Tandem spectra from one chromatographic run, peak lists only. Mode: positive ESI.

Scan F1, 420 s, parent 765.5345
++++, 50-100%: 765.5342. +, 0-5%: 762.5822.

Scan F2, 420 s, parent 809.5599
++++, 50-100%: 809.5610. ++, 5-20%: 184.0726. +, 0-5%: 805.6112 806.6086.

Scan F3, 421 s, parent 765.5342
++++, 50-100%: 765.5335. +, 0-5%: 762.5863.

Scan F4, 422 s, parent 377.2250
++++, 50-100%: 377.2259. +++, 20-50%: 279.1140. ++, 5-20%: 85.1008 138.0323 147.0347 160.0435 160.9874 178.9991 182.0577 204.0719 205.0140 249.0419 293.0676 337.0916. +, 0-5%: 133.9689 148.0374 159.9820 205.0735 222.0151 226.0810 248.0315 248.0981 253.0371 257.1056 275.0609 278.1204 280.1104 294.0743.

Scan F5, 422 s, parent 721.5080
++++, 50-100%: 721.5078. +, 0-5%: 718.5589.

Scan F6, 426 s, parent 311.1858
++++, 50-100%: 311.1853. +++, 20-50%: 205.0146 249.0402 293.0683. ++, 5-20%: 85.0987 116.9633 160.9837 178.9978 213.0771 250.0478. +, 0-5%: 89.0531 95.0836 113.9646 125.0182 160.0508 203.0022 206.0152 207.0117 214.0777 222.0072 223.0239 231.0277 248.0305 249.1400 275.0560 275.2844 292.8711 300.9763.

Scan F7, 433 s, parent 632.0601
++++, 50-100%: 632.0575. ++, 5-20%: 117.0921 133.0842 628.4073 628.9119 629.4105 630.4081. +, 0-5%: 85.1001 89.0610 108.0862 115.0759 160.0446 166.0903 175.1361 177.1100 188.1028 210.1134 232.1309 325.2725 333.1888 613.6935 625.0662 625.3954 628.6946 628.7565 629.0861 630.0516 630.3519.

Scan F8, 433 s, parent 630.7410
++++, 50-100%: 628.4042 628.9112. +++, 20-50%: 89.0588 117.0902 160.0439 177.1094 613.3491 613.6864 628.0284 628.6958 630.7419. ++, 5-20%: 85.1007 115.0767 147.0399 160.9920 168.1062 182.0576 204.0719 210.1160 225.8052 314.1927 325.2708 331.2036 614.0288 624.7272 625.3898 627.3671 627.4235.

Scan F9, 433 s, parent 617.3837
++++, 50-100%: 617.3834. ++, 5-20%: 89.0582 245.9355 269.9361 393.9687 475.9979 477.9883 540.0024 558.0161 615.7277. +, 0-5%: 117.0907 133.0868 175.1323 177.1129 227.9245 243.9404 246.9179 247.9307 267.9385 287.9459 289.9418 290.9288 331.9524 413.9793 455.9824 610.3917 610.7299 614.3954.

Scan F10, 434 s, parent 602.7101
++++, 50-100%: 602.7076. ++, 5-20%: 89.0596 117.0904 133.0853 177.1116 210.1162 601.0395. +, 0-5%: 81.0316 85.0978 124.0784 144.0749 160.0438 166.0874 175.1331 182.0571 186.1218 188.1014 215.1418 221.1312 244.1668 289.1582 505.3248 520.6173 595.3777 595.7145 599.3505 600.6990.

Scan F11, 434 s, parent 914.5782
++++, 50-100%: 914.5797. +++, 20-50%: 912.6015. ++, 5-20%: 912.1007. +, 0-5%: 133.0876 144.0771 148.0385 173.0422 283.2628 333.1904 343.7102 419.2249 435.3172 445.1983 459.3596 460.2642 472.2991 481.3192 503.2574 529.6639 645.3216 816.1207 877.5125 882.1019 892.5783 895.5111 910.0455 911.5751 911.6158.

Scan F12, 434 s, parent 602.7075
++++, 50-100%: 602.7069. ++, 5-20%: 89.0587 117.0898 133.0835 186.1223 215.1435 600.6990 601.0536. +, 0-5%: 81.0312 157.1024 160.0443 166.0913 175.1292 177.1104 188.1028 210.1134 232.1296 233.1740 244.1643 273.1834 322.2396 344.2550 389.2479 505.3378 587.6521 587.9879 595.3818 599.4185.

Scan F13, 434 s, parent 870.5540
++++, 50-100%: 870.5532. ++, 5-20%: 868.0680 868.5758. +, 0-5%: 85.0982 89.0601 133.0853 144.0760 166.0889 177.1157 182.0681 184.0756 204.0732 221.1354 283.2734 377.2039 413.3119 421.2349 849.9673 859.5909 860.0603 861.0455 866.5997 867.5444 867.6000 868.6929.

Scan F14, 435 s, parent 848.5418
++++, 50-100%: 848.5383. ++, 5-20%: 846.0618 846.5624. +, 0-5%: 89.0603 133.0847 177.1100 221.1388 377.2133 837.5482 838.0338 845.5342.

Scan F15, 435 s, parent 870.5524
++++, 50-100%: 870.5515. ++, 5-20%: 868.0735 868.5742. +, 0-5%: 89.0597 133.0827 138.0345 144.0728 160.0391 181.0604 188.1065 204.0709 221.1357 385.3501 417.2974 837.5715 838.5532 859.5541 860.0669 867.5390 867.5992 867.9614.

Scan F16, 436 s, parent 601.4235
++++, 50-100%: 117.0896 186.1226 215.1434 244.1648. +++, 20-50%: 157.1016 175.1316 233.1727 273.1866 389.2467 505.3279 563.3760 584.0064 584.3377. ++, 5-20%: 81.0304 99.0795 115.0737 302.2077 331.2248 371.2318 390.2589 447.2912 487.3250 506.3373 584.6620 587.3261 587.6537 587.9940 601.4212.

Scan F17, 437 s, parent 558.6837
++++, 50-100%: 558.6790. ++, 5-20%: 89.0594 133.0848 144.0754 147.0368 177.1104 188.1026 210.1142 556.6729 557.0152. +, 0-5%: 85.1000 102.0671 124.0797 166.0893 182.0546 199.0906 205.0148 221.1121 232.1287 265.1416 322.2459 551.6848.

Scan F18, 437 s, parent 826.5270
++++, 50-100%: 826.5267. ++, 5-20%: 824.0485 824.5517. +, 0-5%: 89.0599 133.0836 144.0754 177.1110 184.0714 221.1382 333.1888 815.5352 816.0392 816.5447 823.5232 823.5709.

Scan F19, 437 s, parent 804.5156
++++, 50-100%: 804.5137. ++, 5-20%: 802.0327 802.5339. +, 0-5%: 89.0594 133.0874 144.0767 177.1097 182.0586 184.0722 221.1352 265.1613 313.3093 357.3316 377.2127 793.5353 794.0212 800.5566 801.5009.

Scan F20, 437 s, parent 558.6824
++++, 50-100%: 558.6814. ++, 5-20%: 89.0589 556.6743. +, 0-5%: 117.0920 133.0847 138.0313 144.0773 147.0366 160.0437 166.0889 177.1109 182.0585 188.1036 200.1236 204.0734 205.0111 210.1103 221.1153 249.0407 300.2198 333.1890 540.3126 540.6459 543.2939 543.6306 543.9692 551.3544 557.0243.

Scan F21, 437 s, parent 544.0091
++++, 50-100%: 544.0048. ++, 5-20%: 89.0585 133.0867 144.0772 166.0901 177.1120 182.0578 188.1000 205.0118 249.0413 540.8593 541.9976 542.3376. +, 0-5%: 124.0814 138.0319 147.0381 155.0999 204.0720 210.1195 221.1171 254.1405 255.1600 537.0111 541.3455.

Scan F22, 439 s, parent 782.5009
++++, 50-100%: 782.5003. +++, 20-50%: 780.0215. ++, 5-20%: 780.5251. +, 0-5%: 89.0588 133.0852 177.1109 184.0725 771.5091 772.0101 779.4922 779.5482.

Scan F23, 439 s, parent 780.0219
++++, 50-100%: 780.0220. +++, 20-50%: 776.4563 776.9539. ++, 5-20%: 89.0602 133.0849 177.1119 184.0740 377.2103 754.4453 754.9432 769.0346 772.0142 777.4590 777.5407 777.9495 778.0474. +, 0-5%: 144.0740 166.0862 205.0123 210.1137 313.3067 366.2696 421.2405 755.4394 769.5307 771.5214 772.5092 773.0097.

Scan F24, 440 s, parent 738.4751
++++, 50-100%: 738.4745. ++, 5-20%: 735.9971 736.4976. +, 0-5%: 89.0589 133.0853 177.1104 221.1385 727.4843 727.9841 735.4653 735.5244.

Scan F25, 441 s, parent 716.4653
++++, 50-100%: 716.4608. ++, 5-20%: 713.9824 714.4844. +, 0-5%: 85.0997 89.0596 102.0671 117.0902 133.0846 155.0965 161.1166 175.0941 177.1130 199.1249 221.1381 243.1508 265.1617 269.2799 333.1777 357.3351 705.4703 705.9775 713.4518.

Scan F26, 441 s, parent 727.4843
++++, 50-100%: 723.9528 724.4532 724.9521. +++, 20-50%: 89.0597 133.0854 177.1094 723.4526 725.4529 727.4831. ++, 5-20%: 117.0900 144.0750 188.1020 210.1161 211.0592 221.1374 232.1267 254.1421 265.1606 298.1676 300.2263 313.3124 320.1782 344.2576 344.7559 366.2710 710.4196 710.9137 725.5078.

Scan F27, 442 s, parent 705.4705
++++, 50-100%: 701.9394 702.4384. +++, 20-50%: 89.0592 133.0843 177.1115 254.1410 702.9447 705.4765. ++, 5-20%: 117.0899 144.0773 155.1774 166.0892 188.1042 210.1146 221.1377 232.1301 278.2130 298.1667 300.2310 313.3112 322.2328 344.2581 366.2666 593.3427 688.9066 701.4385 703.4493 703.9402.

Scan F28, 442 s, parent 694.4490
++++, 50-100%: 694.4476. ++, 5-20%: 691.9688 692.4716. +, 0-5%: 89.0593 133.0849 177.1114 199.1264 221.1389 683.4570 683.9575 684.4606 691.4406 691.4969.

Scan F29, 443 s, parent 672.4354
++++, 50-100%: 672.4348. ++, 5-20%: 669.9568 670.4584. +, 0-5%: 89.0588 117.0893 133.0847 155.0986 177.1109 199.1244 221.1372 232.1281 243.1507 265.1638 313.3105 322.2383 661.4456 661.9460 662.4468 669.4249.

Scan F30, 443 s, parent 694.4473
++++, 50-100%: 694.4480. ++, 5-20%: 691.9684 692.4691. +, 0-5%: 89.0585 133.0846 166.0909 177.1116 204.0724 210.1158 254.1420 276.1538 313.3084 375.2001 683.4566 683.9550 691.4464 691.4880.
